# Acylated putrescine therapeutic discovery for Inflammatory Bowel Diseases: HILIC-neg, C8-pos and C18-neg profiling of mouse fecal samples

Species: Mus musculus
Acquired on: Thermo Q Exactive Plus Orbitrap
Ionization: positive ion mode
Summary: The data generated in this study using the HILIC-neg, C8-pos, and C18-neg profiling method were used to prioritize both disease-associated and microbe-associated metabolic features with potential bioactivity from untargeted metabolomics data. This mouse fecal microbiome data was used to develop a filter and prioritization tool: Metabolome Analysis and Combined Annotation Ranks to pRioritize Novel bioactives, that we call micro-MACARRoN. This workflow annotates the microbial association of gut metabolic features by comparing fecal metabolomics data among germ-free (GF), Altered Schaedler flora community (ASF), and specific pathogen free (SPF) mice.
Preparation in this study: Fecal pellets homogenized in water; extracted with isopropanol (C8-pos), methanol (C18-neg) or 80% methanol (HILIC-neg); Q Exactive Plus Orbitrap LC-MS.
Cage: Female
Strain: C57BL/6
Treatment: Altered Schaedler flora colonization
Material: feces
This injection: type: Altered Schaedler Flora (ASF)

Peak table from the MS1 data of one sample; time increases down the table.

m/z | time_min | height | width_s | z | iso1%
415.357 | 7.71 | 5.2e5 | 5 | - | -
545.659 | 7.71 | 4.0e5 | 9 | - | -
545.408 | 7.71 | 3.1e5 | 6 | 2 | 74
1041.676 | 7.71 | 2.5e5 | 4 | - | -
529.354 | 7.71 | 2.3e5 | 1 | - | -
684.996 | 7.71 | 1.8e5 | 3 | - | -
721.534 | 7.71 | 1.0e6 | 8 | - | -
722.203 | 7.71 | 3.5e5 | 7 | - | -
799.917 | 7.71 | 3.0e5 | 6 | - | -
614.952 | 7.71 | 3.4e5 | 6 | 2 | 93
556.415 | 7.71 | 3.3e5 | 7 | 2 | 92
432.355 | 7.71 | 1.9e5 | 4 | - | -
706.525 | 7.72 | 9.2e5 | 9 | 3 | 110
750.712 | 7.72 | 4.8e5 | 4 | 1 | 67
625.958 | 7.72 | 3.2e5 | 6 | 2 | 98
534.903 | 7.72 | 2.2e5 | 6 | - | -
847.730 | 7.72 | 5.2e5 | 3 | 1 | 63
604.196 | 7.72 | 5.0e5 | 7 | 2 | 61
1040.673 | 7.72 | 4.5e5 | 4 | - | -
447.382 | 7.72 | 2.6e5 | 5 | - | -
443.410 | 7.72 | 2.5e5 | 3 | - | -
828.599 | 7.72 | 2.1e5 | 7 | 1 | 58
648.442 | 7.73 | 7.1e5 | 5 | 1 | 47
451.334 | 7.73 | 5.7e5 | 4 | 1 | 33
604.446 | 7.73 | 4.0e5 | 6 | - | -
814.258 | 7.73 | 4.0e5 | 7 | - | -
684.745 | 7.73 | 2.6e5 | 3 | - | -
615.704 | 7.73 | 2.1e5 | 4 | - | -
722.538 | 7.73 | 1.8e5 | 6 | - | -
721.200 | 7.73 | 8.2e5 | 8 | - | -
799.248 | 7.73 | 3.3e5 | 8 | 3 | 137
812.567 | 7.73 | 3.3e5 | 4 | 1 | 52
772.694 | 7.73 | 2.7e5 | 4 | 1 | 54
800.252 | 7.73 | 1.9e5 | 7 | - | -
784.573 | 7.74 | 4.4e5 | 8 | - | -
1073.284 | 7.74 | 2.0e5 | 2 | - | -
593.691 | 7.74 | 2.3e5 | 6 | - | -
673.739 | 7.74 | 2.3e5 | 3 | - | -
593.440 | 7.75 | 4.6e5 | 7 | - | -
564.497 | 7.75 | 1.9e5 | 7 | 1 | 33
603.945 | 7.75 | 4.1e5 | 7 | - | -
592.938 | 7.75 | 3.8e5 | 7 | 1 | 25
534.653 | 7.75 | 3.0e5 | 8 | - | -
534.402 | 7.75 | 2.6e5 | 8 | - | -
523.897 | 7.75 | 1.9e5 | 7 | - | -
784.908 | 7.75 | 5.5e5 | 8 | 3 | 83
444.441 | 7.75 | 3.9e5 | 4 | 1 | 34
692.518 | 7.76 | 7.2e5 | 9 | - | -
673.990 | 7.76 | 2.1e5 | 6 | - | -
449.397 | 7.76 | 8.8e5 | 4 | 1 | 33
589.448 | 7.76 | 2.9e5 | 4 | 1 | 35
427.415 | 7.76 | 2.4e5 | 4 | 1 | 30
691.849 | 7.77 | 9.0e5 | 9 | 1 | 36
523.395 | 7.77 | 2.3e5 | 5 | - | -
593.189 | 7.77 | 5.1e5 | 7 | - | -
662.983 | 7.77 | 2.2e5 | 6 | - | -
581.932 | 7.78 | 3.9e5 | 8 | - | -
662.732 | 7.78 | 2.9e5 | 7 | - | -
1007.245 | 7.78 | 2.9e5 | 7 | - | -
651.977 | 7.78 | 2.3e5 | 5 | 2 | 41
571.678 | 7.78 | 2.0e5 | 8 | - | -
692.183 | 7.79 | 1.0e6 | 10 | - | -
724.549 | 7.79 | 1.0e6 | 6 | - | -
769.898 | 7.79 | 5.2e5 | 7 | 3 | 122
878.621 | 7.79 | 2.7e5 | 6 | 1 | 56
582.183 | 7.79 | 4.8e5 | 9 | 2 | 38
677.174 | 7.80 | 1.1e6 | 10 | 3 | 98
571.176 | 7.80 | 4.6e5 | 7 | - | -
582.434 | 7.80 | 3.6e5 | 8 | - | -
640.971 | 7.80 | 2.7e5 | 7 | - | -
1006.744 | 7.80 | 2.0e5 | 8 | - | -
725.553 | 7.81 | 4.0e5 | 6 | - | -
523.646 | 7.81 | 2.4e5 | 8 | - | -
797.518 | 7.81 | 2.4e5 | 4 | 1 | 52
651.726 | 7.81 | 2.9e5 | 7 | 2 | 53
657.508 | 7.81 | 2.2e5 | 7 | - | -
862.956 | 7.81 | 1.8e5 | 7 | - | -
755.222 | 7.82 | 5.9e5 | 9 | 1 | 47
755.891 | 7.82 | 5.7e5 | 8 | - | -
570.926 | 7.82 | 4.6e5 | 6 | 2 | 71
630.215 | 7.82 | 1.9e5 | 7 | - | -
663.835 | 7.82 | 1.9e5 | 10 | - | -
847.947 | 7.82 | 1.8e5 | 6 | 3 | 135
640.719 | 7.82 | 3.6e5 | 7 | - | -
629.964 | 7.83 | 3.5e5 | 7 | - | -
425.399 | 7.83 | 3.0e5 | 5 | - | -
560.421 | 7.83 | 3.0e5 | 6 | - | -
640.469 | 7.83 | 2.9e5 | 5 | - | -
718.583 | 7.83 | 2.8e5 | 4 | 1 | 41
474.452 | 7.83 | 1.8e5 | 4 | 1 | 39
522.598 | 7.84 | 8.6e5 | 4 | 1 | 38
740.882 | 7.84 | 8.4e5 | 9 | 3 | 81
755.557 | 7.84 | 6.9e5 | 9 | - | -
984.731 | 7.84 | 4.6e5 | 7 | 2 | 99
449.376 | 7.84 | 4.5e5 | 10 | 1 | 33
549.163 | 7.84 | 4.5e5 | 9 | - | -
238.067 | 7.84 | 5.1e5 | 135 | - | -
629.713 | 7.84 | 4.4e5 | 7 | - | -
833.941 | 7.84 | 2.6e5 | 6 | - | -
560.170 | 7.85 | 4.2e5 | 8 | - | -
663.502 | 7.85 | 5.4e5 | 9 | - | -
409.383 | 7.85 | 4.1e5 | 10 | 1 | 36
655.492 | 7.85 | 4.0e5 | 4 | 1 | 53
548.913 | 7.86 | 4.0e5 | 6 | - | -
740.546 | 7.87 | 6.8e5 | 10 | 1 | 47
629.462 | 7.87 | 3.3e5 | 6 | - | -
833.271 | 7.87 | 2.0e5 | 8 | 3 | 164
594.507 | 7.87 | 4.2e5 | 3 | 1 | 42
573.529 | 7.87 | 2.0e5 | 5 | - | -
424.363 | 7.87 | 1.8e5 | 5 | - | -
818.596 | 7.87 | 3.7e5 | 5 | 3 | 100
559.919 | 7.87 | 3.5e5 | 7 | - | -
688.250 | 7.87 | 1.9e5 | 6 | - | -
650.536 | 7.88 | 6.8e5 | 5 | 1 | 42
423.360 | 7.88 | 3.9e5 | 3 | - | -
549.414 | 7.88 | 2.8e5 | 7 | - | -
723.503 | 7.88 | 1.8e5 | 4 | - | -
725.872 | 7.88 | 1.0e6 | 7 | 3 | 119
711.196 | 7.88 | 9.6e5 | 8 | - | -
581.454 | 7.88 | 5.8e5 | 8 | 1 | 37
804.255 | 7.88 | 4.9e5 | 8 | 3 | 76
538.157 | 7.88 | 3.6e5 | 7 | - | -
677.242 | 7.88 | 2.6e5 | 5 | 2 | 67
666.487 | 7.88 | 2.5e5 | 5 | - | -
698.512 | 7.88 | 2.2e5 | 3 | 2 | 46
702.524 | 7.88 | 2.1e5 | 3 | - | -
594.582 | 7.88 | 2.0e5 | 5 | 1 | 44
650.476 | 7.89 | 1.1e6 | 4 | 1 | 43
618.707 | 7.89 | 5.4e5 | 6 | 2 | 39
607.700 | 7.89 | 5.3e5 | 8 | - | -
738.505 | 7.89 | 3.2e5 | 3 | 1 | 36
617.514 | 7.89 | 2.8e5 | 4 | 1 | 42
711.865 | 7.89 | 8.2e5 | 8 | - | -
572.525 | 7.89 | 5.6e5 | 5 | - | -
607.449 | 7.89 | 4.6e5 | 8 | 2 | 106
618.456 | 7.89 | 4.3e5 | 7 | 2 | 96
712.488 | 7.89 | 3.7e5 | 3 | 1 | 48
721.586 | 7.90 | 1.0e6 | 4 | 1 | 46
706.599 | 7.90 | 3.9e5 | 3 | - | -
803.921 | 7.90 | 3.4e5 | 9 | 1 | 68
538.520 | 7.90 | 2.6e5 | 3 | 1 | 35
537.906 | 7.90 | 2.5e5 | 8 | 2 | 100
554.515 | 7.90 | 2.5e5 | 7 | 1 | 41
652.551 | 7.90 | 2.1e5 | 4 | 1 | 63
441.394 | 7.90 | 1.8e5 | 15 | - | -
596.944 | 7.90 | 4.0e5 | 7 | - | -
401.378 | 7.90 | 4.0e5 | 3 | 1 | 30
790.248 | 7.90 | 2.7e5 | 5 | - | -
1083.716 | 7.90 | 2.5e5 | 3 | 1 | 58
234.950 | 7.90 | 1.9e5 | 401 | - | -
452.363 | 7.91 | 8.3e5 | 6 | - | -
666.237 | 7.91 | 3.8e5 | 6 | - | -
523.472 | 7.91 | 3.6e5 | 3 | 1 | 41
608.202 | 7.91 | 2.7e5 | 4 | - | -
279.232 | 7.91 | 2.6e5 | 5 | - | -
701.607 | 7.91 | 2.2e5 | 4 | 1 | 51
485.360 | 7.91 | 2.0e5 | 14 | - | -
453.369 | 7.91 | 8.2e5 | 5 | 1 | 30
469.345 | 7.91 | 2.1e5 | 6 | 1 | 37
1036.267 | 7.91 | 2.0e5 | 9 | 2 | 70
665.986 | 7.92 | 2.8e5 | 6 | - | -
712.199 | 7.92 | 4.0e5 | 8 | - | -
602.512 | 7.92 | 3.9e5 | 5 | - | -
481.382 | 7.92 | 2.9e5 | 4 | - | -
704.523 | 7.92 | 2.0e5 | 9 | - | -
437.375 | 7.92 | 5.0e5 | 5 | 1 | 34
666.738 | 7.93 | 2.0e5 | 4 | - | -
698.556 | 7.93 | 5.7e5 | 4 | 1 | 42
789.245 | 7.93 | 5.2e5 | 7 | 3 | 119
596.442 | 7.93 | 4.5e5 | 8 | - | -
559.472 | 7.93 | 4.3e5 | 5 | - | -
395.368 | 7.93 | 4.2e5 | 4 | 1 | 31
425.378 | 7.93 | 4.1e5 | 5 | 1 | 36
628.552 | 7.93 | 3.6e5 | 3 | 1 | 45
597.195 | 7.93 | 2.6e5 | 8 | - | -
339.289 | 7.93 | 1.8e5 | 4 | - | -
488.434 | 7.93 | 1.8e5 | 6 | - | -
775.573 | 7.94 | 3.2e5 | 8 | - | -
654.979 | 7.94 | 3.0e5 | 5 | 2 | 111
526.899 | 7.94 | 2.0e5 | 3 | - | -
774.570 | 7.94 | 6.7e5 | 9 | 3 | 113
585.436 | 7.94 | 5.0e5 | 8 | 2 | 103
789.914 | 7.94 | 4.8e5 | 9 | - | -
644.474 | 7.94 | 3.7e5 | 5 | - | -
681.579 | 7.94 | 1.9e5 | 4 | 1 | 51
644.223 | 7.95 | 4.6e5 | 6 | - | -
697.524 | 7.95 | 3.6e5 | 9 | - | -
540.463 | 7.95 | 3.1e5 | 6 | 1 | 40
699.593 | 7.95 | 2.5e5 | 7 | 1 | 49
1035.765 | 7.95 | 1.9e5 | 9 | - | -
596.693 | 7.95 | 5.9e5 | 7 | - | -
574.680 | 7.95 | 5.4e5 | 7 | - | -
655.230 | 7.95 | 5.2e5 | 6 | 2 | 41
734.629 | 7.95 | 3.2e5 | 6 | 1 | 51
759.894 | 7.96 | 7.3e5 | 8 | 3 | 119
682.849 | 7.96 | 6.3e5 | 9 | - | -
574.430 | 7.96 | 4.4e5 | 5 | 2 | 110
1014.755 | 7.96 | 2.3e5 | 7 | - | -
447.360 | 7.96 | 2.3e5 | 6 | - | -
527.150 | 7.96 | 2.2e5 | 5 | - | -
